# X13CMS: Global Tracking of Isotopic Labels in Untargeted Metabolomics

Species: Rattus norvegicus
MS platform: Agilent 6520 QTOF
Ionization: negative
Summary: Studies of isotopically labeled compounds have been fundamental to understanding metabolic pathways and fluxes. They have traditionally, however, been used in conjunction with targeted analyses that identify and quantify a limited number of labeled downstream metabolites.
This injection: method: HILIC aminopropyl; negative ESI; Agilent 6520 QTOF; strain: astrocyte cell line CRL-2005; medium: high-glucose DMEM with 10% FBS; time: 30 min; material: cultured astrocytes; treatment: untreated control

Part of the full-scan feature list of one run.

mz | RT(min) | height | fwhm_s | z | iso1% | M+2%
286.106 | 33.92 | 2.5e3 | 18 | - | - | -
247.041 | 34.00 | 2.3e3 | 19 | - | - | -
143.030 | 34.02 | 2.4e3 | 6 | - | - | -
274.057 | 34.11 | 3.0e3 | 49 | - | - | -
164.977 | 34.14 | 2.4e3 | 56 | - | - | -
260.021 | 34.17 | 6.0e3 | 23 | - | - | -
122.967 | 34.21 | 4.9e3 | 39 | - | - | -
185.076 | 34.21 | 2.4e3 | 52 | - | - | -
61.989 | 34.28 | 1.2e4 | 312 | - | - | -
95.980 | 34.32 | 4.7e3 | 57 | - | - | -
281.246 | 34.41 | 2.9e3 | 518 | - | - | -
122.979 | 34.44 | 4.8e3 | 19 | - | - | -
195.047 | 34.44 | 2.5e3 | 49 | - | - | -
144.976 | 34.46 | 5.5e3 | 46 | - | - | -
228.062 | 34.46 | 4.3e3 | 24 | - | - | -
154.061 | 34.46 | 4.3e3 | 32 | - | - | -
167.032 | 34.46 | 3.2e3 | 8 | - | - | -
120.014 | 34.46 | 2.6e3 | 12 | - | - | -
461.108 | 34.47 | 6.2e3 | 19 | - | - | -
118.048 | 34.47 | 5.7e3 | 51 | - | - | -
280.035 | 34.47 | 4.7e3 | 21 | - | - | -
266.039 | 34.47 | 4.1e3 | 28 | - | - | -
427.123 | 34.49 | 3.1e3 | 16 | - | - | -
118.952 | 34.49 | 2.8e3 | 35 | - | - | -
278.044 | 34.50 | 1.1e4 | 28 | 1 | 13 | -
425.142 | 34.50 | 4.2e3 | 18 | - | - | -
483.090 | 34.50 | 2.8e3 | 20 | - | - | -
274.101 | 34.52 | 4.7e3 | 11 | - | - | -
142.995 | 34.52 | 3.6e3 | 46 | - | - | -
449.104 | 34.52 | 3.3e3 | 19 | - | - | -
548.185 | 34.52 | 2.5e3 | 15 | - | - | -
180.951 | 34.53 | 7.9e3 | 34 | - | - | -
60.994 | 34.53 | 5.3e3 | 60 | - | - | -
78.960 | 34.55 | 9.7e3 | 27 | - | - | -
178.969 | 34.58 | 5.1e3 | 48 | - | - | -
179.049 | 34.68 | 2.5e3 | 123 | - | - | -
285.097 | 34.78 | 2.5e3 | 105 | - | - | -
143.029 | 34.80 | 3.0e3 | 46 | - | - | -
135.029 | 34.82 | 2.4e3 | 6 | - | - | -
185.076 | 34.85 | 3.1e3 | 168 | - | - | -
120.013 | 34.86 | 2.9e3 | 14 | - | - | -
92.034 | 34.90 | 3.3e3 | 309 | - | - | -
221.053 | 34.99 | 3.5e3 | 142 | - | - | -
248.075 | 35.02 | 6.7e3 | 38 | 2 | 25 | -
497.163 | 35.05 | 3.4e3 | 38 | - | - | -
194.926 | 35.10 | 2.4e3 | 12 | - | - | -
114.980 | 35.11 | 2.6e3 | 236 | - | - | -
204.911 | 35.21 | 2.5e3 | 182 | - | - | -
274.058 | 35.25 | 3.0e3 | 144 | - | - | -
143.031 | 35.25 | 2.8e3 | 9 | - | - | -
181.007 | 35.30 | 3.9e3 | 258 | - | - | -
194.924 | 35.30 | 2.5e3 | 9 | - | - | -
241.012 | 35.41 | 5.1e3 | 35 | - | - | -
285.097 | 35.41 | 2.7e3 | 111 | - | - | -
247.042 | 35.46 | 3.0e3 | 92 | - | - | -
300.989 | 35.47 | 2.4e3 | 34 | - | - | -
120.014 | 35.49 | 5.1e3 | 47 | - | - | -
260.997 | 35.52 | 9.6e3 | 35 | 1 | 11 | 12
143.026 | 35.60 | 2.6e3 | 14 | - | - | -
442.107 | 35.61 | 3.7e3 | 29 | - | - | -
194.922 | 35.69 | 2.8e3 | 21 | - | - | -
174.958 | 35.74 | 2.5e3 | 9 | - | - | -
166.956 | 35.80 | 3.6e3 | 250 | - | - | -
143.030 | 35.86 | 2.6e3 | 36 | - | - | -
188.938 | 35.94 | 3.2e3 | 243 | - | - | -
100.985 | 36.07 | 1.0e4 | 349 | - | - | -
261.110 | 36.15 | 3.6e3 | 25 | - | - | -
174.953 | 36.18 | 2.6e3 | 81 | - | - | -
328.055 | 36.29 | 3.2e3 | 71 | - | - | -
116.960 | 36.30 | 6.8e3 | 379 | - | - | -
122.967 | 36.36 | 5.6e3 | 246 | - | - | -
143.030 | 36.41 | 3.3e3 | 21 | - | - | -
194.932 | 36.49 | 3.7e3 | 82 | - | - | -
174.957 | 36.62 | 2.7e3 | 24 | - | - | -
199.967 | 36.82 | 1.0e4 | 31 | - | - | -
314.116 | 36.93 | 9.4e3 | 35 | 1 | 13 | 12
391.001 | 37.05 | 2.9e3 | 39 | - | - | -
356.048 | 37.10 | 2.9e3 | 40 | - | - | -
143.029 | 37.18 | 2.9e3 | 73 | - | - | -
667.184 | 37.30 | 3.6e3 | 34 | - | - | -
176.043 | 37.33 | 3.1e3 | 256 | - | - | -
317.022 | 37.40 | 5.8e3 | 29 | - | - | -
174.955 | 37.58 | 3.1e3 | 48 | - | - | -
194.911 | 37.76 | 7.0e3 | 9 | - | - | -
221.053 | 37.90 | 2.5e3 | 43 | - | - | -
232.923 | 37.99 | 4.7e3 | 180 | - | - | -
259.126 | 38.18 | 4.0e3 | 26 | - | - | -
134.972 | 38.24 | 8.0e3 | 320 | - | - | -
528.162 | 38.29 | 4.8e3 | 27 | - | - | -
548.142 | 38.32 | 3.6e3 | 30 | 1 | 46 | -
245.111 | 38.35 | 5.7e3 | 28 | - | - | -
133.013 | 38.40 | 7.8e3 | 49 | - | - | -
194.909 | 38.43 | 8.8e3 | 54 | - | - | -
116.928 | 38.43 | 5.6e3 | 122 | - | - | -
231.096 | 38.46 | 7.0e3 | 24 | - | - | -
193.052 | 38.46 | 4.0e3 | 359 | - | - | -
340.056 | 38.46 | 3.7e3 | 22 | - | - | -
185.075 | 38.48 | 2.4e3 | 24 | - | - | -
176.982 | 38.49 | 8.3e3 | 402 | - | - | -
154.946 | 38.49 | 4.8e3 | 249 | - | - | -
274.058 | 38.49 | 2.7e3 | 87 | - | - | -
173.956 | 38.51 | 3.5e3 | 241 | - | - | -
203.065 | 38.54 | 3.2e3 | 42 | - | - | -
189.050 | 38.60 | 3.7e3 | 27 | - | - | -
233.072 | 38.60 | 2.9e3 | 8 | - | - | -
272.882 | 38.60 | 2.5e3 | 74 | - | - | -
174.954 | 38.63 | 4.0e3 | 47 | - | - | -
233.077 | 38.74 | 3.4e3 | 15 | - | - | -
267.089 | 38.76 | 7.8e3 | 23 | 1 | 18 | -
585.029 | 38.80 | 2.5e3 | 32 | - | - | -
545.157 | 38.82 | 6.2e3 | 19 | - | - | -
210.027 | 38.84 | 5.6e3 | 18 | - | - | -
32.981 | 38.85 | 5.4e3 | 23 | - | - | -
357.072 | 38.85 | 3.0e3 | 25 | - | - | -
508.054 | 38.85 | 2.8e3 | 28 | 1 | 53 | -
380.097 | 38.85 | 2.6e3 | 23 | - | - | -
159.065 | 38.87 | 6.3e3 | 26 | - | - | -
188.055 | 38.87 | 2.7e3 | 22 | - | - | -
157.076 | 38.87 | 2.7e3 | 23 | - | - | -
351.099 | 38.88 | 1.1e4 | 26 | 1 | 25 | -
371.044 | 38.88 | 6.4e3 | 24 | 1 | 23 | -
431.065 | 38.88 | 3.7e3 | 24 | - | - | -
429.076 | 38.88 | 2.7e3 | 22 | - | - | -
379.094 | 38.90 | 1.1e4 | 24 | - | - | -
689.166 | 38.90 | 8.6e3 | 16 | 1 | 40 | 19
395.063 | 38.91 | 4.4e3 | 27 | - | - | -
353.056 | 38.91 | 2.7e3 | 5 | - | - | -
507.052 | 38.93 | 8.1e3 | 29 | - | - | -
229.132 | 38.93 | 6.9e3 | 21 | - | - | -
707.175 | 38.93 | 3.1e3 | 17 | 1 | 45 | -
218.066 | 38.93 | 2.6e3 | 19 | - | - | -
685.194 | 38.94 | 9.7e3 | 16 | 1 | 47 | -
711.148 | 38.94 | 2.4e3 | 18 | - | - | -
174.041 | 38.96 | 5.0e3 | 20 | - | - | -
83.025 | 38.96 | 2.8e3 | 58 | - | - | -
239.057 | 38.98 | 9.8e3 | 20 | 1 | 14 | -
373.079 | 38.98 | 7.1e3 | 24 | - | - | -
353.048 | 39.01 | 2.4e3 | 23 | - | - | -
189.073 | 39.09 | 4.0e3 | 19 | - | - | -
99.042 | 39.10 | 5.5e3 | 21 | - | - | -
238.978 | 39.18 | 4.4e3 | 29 | - | - | -
145.049 | 39.19 | 3.7e3 | 20 | - | - | -
194.934 | 39.23 | 3.1e3 | 25 | - | - | -
257.027 | 39.38 | 3.8e3 | 11 | - | - | -
199.020 | 39.43 | 3.3e3 | 20 | - | - | -
178.985 | 39.43 | 3.0e3 | 19 | - | - | -
136.023 | 39.45 | 9.6e3 | 31 | 1 | 14 | -
196.071 | 39.45 | 5.2e3 | 20 | - | - | -
273.019 | 39.46 | 2.7e3 | 15 | - | - | -
272.021 | 39.48 | 2.4e3 | 25 | - | - | -
99.043 | 39.54 | 6.6e3 | 24 | - | - | -
278.100 | 39.54 | 5.0e3 | 22 | 1 | 22 | -
293.075 | 39.54 | 4.3e3 | 24 | - | - | -
275.066 | 39.55 | 2.9e3 | 15 | - | - | -
87.044 | 39.57 | 3.0e3 | 21 | - | - | -
143.032 | 39.62 | 3.9e3 | 183 | - | - | -
194.937 | 39.62 | 2.5e3 | 12 | - | - | -
264.084 | 39.62 | 2.5e3 | 18 | - | - | -
193.051 | 39.63 | 3.2e3 | 25 | - | - | -
171.005 | 39.66 | 3.5e3 | 23 | - | - | -
193.052 | 39.68 | 3.5e3 | 6 | - | - | -
234.029 | 39.68 | 2.8e3 | 13 | - | - | -
174.015 | 39.70 | 1.0e4 | 22 | - | - | -
154.947 | 39.70 | 3.1e3 | 17 | - | - | -
644.024 | 39.70 | 2.9e3 | 22 | - | - | -
650.035 | 39.71 | 2.8e3 | 20 | - | - | -
174.953 | 39.73 | 3.3e3 | 65 | - | - | -
469.040 | 39.74 | 4.4e3 | 23 | - | - | -
612.089 | 39.76 | 1.0e4 | 21 | - | - | -
305.540 | 39.76 | 2.6e3 | 19 | - | - | -
129.018 | 39.77 | 3.5e3 | 20 | - | - | -
614.095 | 39.79 | 4.7e3 | 22 | - | - | -
449.057 | 39.79 | 3.3e3 | 24 | - | - | -
463.031 | 39.84 | 4.3e3 | 23 | - | - | -
851.161 | 39.84 | 3.8e3 | 17 | 1 | 40 | 33
71.014 | 39.87 | 3.8e3 | 49 | - | - | -
268.996 | 39.87 | 3.7e3 | 22 | - | - | -
296.055 | 39.87 | 3.6e3 | 23 | - | - | -
204.029 | 39.90 | 4.0e3 | 17 | - | - | -
248.055 | 39.90 | 2.4e3 | 26 | - | - | -
112.040 | 39.91 | 3.1e3 | 37 | - | - | -
190.022 | 39.91 | 3.0e3 | 13 | - | - | -
222.039 | 39.93 | 3.6e3 | 7 | - | - | -
190.019 | 39.93 | 3.5e3 | 18 | - | - | -
244.996 | 39.93 | 3.1e3 | 11 | - | - | -
188.967 | 39.95 | 1.0e4 | 12 | - | - | -
259.020 | 39.95 | 7.3e3 | 35 | - | - | -
691.122 | 39.95 | 2.5e3 | 21 | - | - | -
357.096 | 39.95 | 2.4e3 | 10 | - | - | -
210.910 | 39.96 | 4.9e3 | 8 | - | - | -
288.887 | 39.96 | 3.7e3 | 9 | - | - | -
261.008 | 39.98 | 4.7e3 | 12 | - | - | -
593.044 | 39.99 | 3.9e3 | 23 | - | - | -
208.951 | 40.01 | 2.5e3 | 11 | - | - | -
136.988 | 40.01 | 2.4e3 | 96 | - | - | -
545.025 | 40.02 | 6.7e3 | 22 | - | - | -
377.992 | 40.02 | 3.2e3 | 14 | - | - | -
176.930 | 40.05 | 2.6e3 | 8 | - | - | -
232.916 | 40.07 | 2.4e3 | 8 | - | - | -
285.030 | 40.09 | 3.3e3 | 23 | - | - | -
